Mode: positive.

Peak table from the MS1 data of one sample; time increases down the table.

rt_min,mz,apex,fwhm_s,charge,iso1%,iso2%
11.42,469.237,3.1e1,5,-,-,-
11.42,185.996,1.0e1,4,-,-,-
11.42,141.000,2.4e1,17,-,-,-
11.42,156.968,4.1e0,6,-,-,-
11.43,112.520,1.4e1,3,-,-,-
11.44,471.147,8.2e0,7,-,-,-
11.44,204.155,5.1e0,3,-,-,-
11.45,561.203,8.1e0,6,-,-,-
11.45,102.512,5.1e0,4,-,-,-
11.46,171.999,5.9e0,4,-,-,-
11.46,100.956,4.6e0,3,-,-,-
11.47,497.318,1.1e1,4,-,-,-
11.47,489.280,7.1e0,4,-,-,-
11.47,498.360,4.1e0,4,-,-,-
11.47,101.510,9.1e0,3,-,-,-
11.47,109.520,4.1e0,5,-,-,-
11.49,597.313,1.3e1,4,-,-,-
11.49,544.281,4.1e0,6,-,-,-
11.50,261.225,1.8e1,4,-,-,-
11.50,145.956,1.6e1,5,-,-,-
11.50,158.012,1.4e1,6,-,-,-
11.50,169.993,1.1e1,5,-,-,-
11.50,288.640,1.1e1,5,-,-,-
11.50,110.522,6.9e0,6,-,-,-
11.50,282.225,4.1e0,3,-,-,-
11.51,158.973,3.5e1,5,-,-,-
11.52,130.972,2.0e1,10,-,-,-
11.52,107.070,4.1e0,6,-,-,-
11.53,201.012,1.9e1,8,-,-,-
11.53,101.078,1.0e1,5,-,-,-
11.53,153.990,7.1e0,3,-,-,-
11.53,521.573,4.1e0,4,-,-,-
11.53,113.022,1.7e1,8,-,-,-
11.53,109.520,4.1e0,5,-,-,-
11.54,163.996,6.1e0,6,-,-,-
11.54,102.041,5.1e0,5,-,-,-
11.56,130.015,9.3e0,3,-,-,-
11.56,183.969,6.1e0,6,-,-,-
11.57,182.981,3.5e1,4,-,-,-
11.58,115.970,2.5e1,12,-,-,-
11.58,452.255,8.1e0,3,-,-,-
11.58,145.967,1.2e1,4,-,-,-
11.58,354.275,8.1e0,6,-,-,-
11.58,274.873,4.1e0,4,-,-,-
11.59,112.521,2.0e1,11,-,-,-
11.60,165.992,1.6e1,3,-,-,-
11.60,169.974,6.1e0,2,-,-,-
11.61,337.282,2.8e1,6,-,-,-
11.61,469.246,2.3e1,7,-,-,-
11.61,155.003,2.0e1,4,-,-,-
11.61,619.267,8.1e0,4,-,-,-
11.61,185.990,7.1e0,5,-,-,-
11.61,101.013,7.1e0,2,-,-,-
11.61,140.956,4.3e0,6,-,-,-
11.61,100.956,4.1e0,4,-,-,-
11.62,532.359,1.0e1,7,-,-,-
11.62,204.150,4.1e0,3,-,-,-
11.63,353.276,3.7e1,6,-,-,-
11.64,184.993,3.3e1,10,-,-,-
11.64,128.959,1.9e1,9,-,-,-
11.64,117.962,6.2e0,3,-,-,-
11.64,101.975,4.1e0,5,-,-,-
11.64,137.966,9.1e0,8,-,-,-
11.65,113.020,1.5e1,8,-,-,-
11.66,241.893,1.8e1,3,-,-,-
11.66,101.076,1.2e1,3,-,-,-
11.66,116.970,4.1e0,5,-,-,-
11.67,158.019,6.1e0,4,-,-,-
11.68,165.998,1.1e1,4,-,-,-
11.68,287.138,4.6e0,4,-,-,-
11.69,154.998,2.4e1,3,-,-,-
11.69,117.969,7.1e0,5,-,-,-
11.69,144.999,4.1e0,5,-,-,-
11.69,201.018,1.9e1,7,-,-,-
11.69,112.966,1.1e1,10,-,-,-
11.69,144.985,6.1e0,5,-,-,-
11.71,101.015,1.0e1,3,-,-,-
11.72,101.515,6.1e0,5,-,-,-
11.73,141.001,2.3e1,8,-,-,-
11.73,147.970,6.1e0,4,-,-,-
11.74,102.131,1.0e1,7,-,-,-
11.75,110.023,3.9e1,75,-,-,-
11.75,108.028,5.1e0,6,-,-,-
11.78,489.281,2.1e1,6,-,-,-
11.78,100.016,1.9e1,4,-,-,-
11.79,110.527,8.1e0,5,-,-,-
11.80,128.955,2.1e1,8,-,-,-
11.80,128.960,1.8e1,4,-,-,-
11.81,142.959,6.1e0,5,-,-,-
11.81,258.911,5.1e0,8,-,-,-
11.83,141.006,1.6e1,6,-,-,-
11.84,140.957,4.1e0,5,-,-,-
11.85,130.970,1.3e1,4,-,-,-
11.85,102.096,1.2e1,13,-,-,-
11.85,156.997,1.0e1,4,-,-,-
11.85,155.976,5.1e0,5,-,-,-
11.85,108.972,5.1e0,2,-,-,-
11.85,153.130,4.1e0,5,-,-,-
11.86,489.272,1.6e1,6,-,-,-
11.86,102.512,8.1e0,3,-,-,-
11.86,113.513,4.1e0,9,-,-,-
11.86,471.153,4.1e0,3,-,-,-
11.87,184.995,3.0e1,3,-,-,-
11.87,184.002,4.1e0,4,-,-,-
11.88,149.958,4.1e0,5,-,-,-
11.89,117.968,9.1e0,5,-,-,-
11.90,128.041,4.1e0,5,-,-,-
11.91,169.988,7.1e0,5,-,-,-
11.91,165.994,1.6e1,4,-,-,-
11.91,110.527,6.1e0,5,-,-,-
11.92,112.520,1.6e1,7,-,-,-
11.93,445.329,4.2e1,5,-,-,-
11.94,454.380,2.5e1,4,-,-,-
11.95,379.321,3.0e1,10,-,-,-
11.96,379.313,3.8e1,9,-,-,-
11.96,423.342,2.3e1,3,-,-,-
11.96,579.302,1.6e1,4,-,-,-
11.96,295.911,5.1e0,5,-,-,-
11.97,184.993,3.2e1,3,-,-,-
11.97,528.435,1.9e1,4,-,-,-
11.97,144.985,6.1e0,4,-,-,-
11.97,484.394,4.2e1,7,-,-,-
11.97,101.511,9.1e0,10,-,-,-
11.98,336.301,2.6e1,4,-,-,-
11.98,241.891,2.1e1,4,-,-,-
11.98,489.269,1.4e1,5,-,-,-
11.98,185.993,9.1e0,4,-,-,-
11.98,169.984,6.1e0,3,-,-,-
11.99,101.074,9.0e0,5,-,-,-
11.99,303.913,5.1e0,5,-,-,-
12.00,157.000,1.2e1,6,-,-,-
12.01,322.313,9.1e0,4,-,-,-
12.02,223.997,1.6e1,5,-,-,-
12.02,156.985,8.1e0,6,-,-,-
12.02,130.972,2.0e1,8,-,-,-
12.02,579.308,1.5e1,7,-,-,-
12.02,352.311,7.1e0,3,-,-,-
12.03,484.400,2.9e1,5,-,-,-
12.03,154.974,1.5e1,3,-,-,-
12.03,111.981,1.3e1,4,-,-,-
12.03,124.962,7.1e0,6,-,-,-
12.03,101.975,4.1e0,4,-,-,-
12.05,112.523,1.8e1,11,-,-,-
12.06,454.299,2.0e1,4,-,-,-
12.08,101.078,1.0e1,3,-,-,-
12.08,314.246,6.1e0,6,-,-,-
12.08,102.035,6.1e0,4,-,-,-
12.08,410.366,2.6e1,4,-,-,-
12.08,141.001,2.3e1,8,-,-,-
12.09,115.970,2.7e1,29,-,-,-
12.09,130.976,1.3e1,6,-,-,-
12.09,433.236,1.2e1,5,-,-,-
12.09,305.287,5.1e0,5,-,-,-
12.10,445.329,2.3e1,12,-,-,-
12.10,100.011,8.1e0,3,-,-,-
12.10,102.131,6.1e0,4,-,-,-
12.11,262.148,7.1e0,4,-,-,-
12.11,181.994,4.1e0,5,-,-,-
12.12,110.527,5.1e0,3,-,-,-
12.13,410.355,2.3e1,9,-,-,-
12.13,533.380,1.0e1,5,-,-,-
12.13,196.012,6.1e0,7,-,-,-
12.13,178.996,7.1e0,7,-,-,-
12.13,529.428,5.1e0,4,-,-,-
12.14,145.958,1.7e1,5,-,-,-
12.14,140.960,1.3e1,5,-,-,-
12.14,101.509,1.1e1,4,-,-,-
12.14,358.268,9.1e0,5,-,-,-
12.14,393.325,6.1e0,8,-,-,-
12.15,401.296,3.7e1,4,-,-,-
12.15,440.375,2.6e1,3,-,-,-
12.15,424.365,1.7e1,6,-,-,-
12.15,149.954,8.1e0,9,-,-,-
12.16,184.992,3.8e1,10,-,-,-
12.16,186.977,3.0e1,5,-,-,-
12.16,484.402,2.7e1,5,-,-,-
12.16,100.016,1.5e1,15,-,-,-
12.17,113.020,2.8e1,13,-,-,-
12.17,108.969,7.1e0,7,-,-,-
12.18,142.964,9.6e0,4,-,-,-
12.18,102.034,5.2e0,4,-,-,-
12.19,128.959,2.2e1,23,-,-,-
12.19,454.391,2.1e1,4,-,-,-
12.19,130.971,1.0e1,4,-,-,-
12.19,493.319,5.1e0,4,-,-,-
12.19,154.970,9.1e0,4,-,-,-
12.19,114.981,4.1e0,5,-,-,-
12.20,381.355,8.4e0,6,-,-,-
12.20,597.311,5.1e0,7,-,-,-
12.22,277.186,1.8e1,4,-,-,-
12.23,327.260,8.1e0,5,-,-,-
12.24,113.970,4.4e1,16,-,-,-
12.24,143.964,4.2e1,3,-,-,-
12.24,169.984,1.0e1,4,-,-,-
12.25,182.981,3.8e1,8,-,-,-
12.25,110.523,6.1e0,3,-,-,-
12.25,142.959,6.1e0,5,-,-,-
12.25,102.512,5.1e0,4,-,-,-
12.26,349.307,1.4e1,7,-,-,-
12.26,354.950,5.1e0,6,-,-,-
